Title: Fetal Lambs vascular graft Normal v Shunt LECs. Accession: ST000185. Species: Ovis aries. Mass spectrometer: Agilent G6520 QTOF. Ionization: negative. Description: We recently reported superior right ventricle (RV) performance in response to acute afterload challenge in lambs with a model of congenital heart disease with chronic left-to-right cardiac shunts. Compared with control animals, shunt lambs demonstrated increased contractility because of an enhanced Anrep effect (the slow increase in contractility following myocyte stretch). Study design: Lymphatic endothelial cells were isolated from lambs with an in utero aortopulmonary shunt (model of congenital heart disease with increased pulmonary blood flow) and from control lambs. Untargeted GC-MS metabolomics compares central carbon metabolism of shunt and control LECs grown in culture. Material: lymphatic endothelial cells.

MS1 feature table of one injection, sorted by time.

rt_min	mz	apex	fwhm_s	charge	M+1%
23.78	413.839	1.0e3	9	-	-
23.80	500.848	1.6e3	45	-	-
23.80	519.848	8.5e2	21	-	-
23.80	498.875	8.0e2	18	-	-
23.80	305.220	7.9e2	19	-	-
23.82	264.034	1.1e3	42	-	-
23.82	250.019	8.8e2	34	-	-
23.82	191.000	8.0e2	8	-	-
23.85	300.995	1.1e3	41	-	-
23.85	284.265	8.5e2	23	-	-
23.85	311.169	8.4e2	13	-	-
23.87	536.806	1.4e3	68	-	-
23.87	210.917	7.7e2	9	-	-
23.88	136.872	8.7e2	8	-	-
23.88	416.875	8.3e2	10	-	-
23.92	439.865	1.0e3	12	-	-
23.92	233.042	1.0e3	7	-	-
23.92	214.912	8.7e2	16	-	-
23.93	415.873	9.6e2	19	-	-
23.93	413.852	9.5e2	13	-	-
23.93	280.236	8.0e2	31	-	-
23.93	458.901	7.9e2	6	-	-
23.93	197.037	7.8e2	11	-	-
23.95	138.941	1.2e3	12	-	-
23.95	434.869	1.1e3	8	-	-
23.95	259.921	9.6e2	128	-	-
23.95	424.835	8.0e2	14	-	-
23.95	260.915	7.8e2	14	-	-
23.97	196.883	1.5e3	20	-	-
23.97	253.024	9.6e2	16	-	-
23.97	168.965	8.1e2	18	-	-
23.98	171.137	1.1e3	86	-	-
24.00	280.938	1.1e3	36	-	-
24.00	406.864	9.5e2	28	-	-
24.00	199.170	8.7e2	55	-	-
24.02	201.025	1.2e3	51	-	-
24.02	312.897	1.1e3	11	-	-
24.02	416.808	9.5e2	19	-	-
24.02	248.969	9.4e2	7	-	-
24.03	252.906	1.4e3	12	-	-
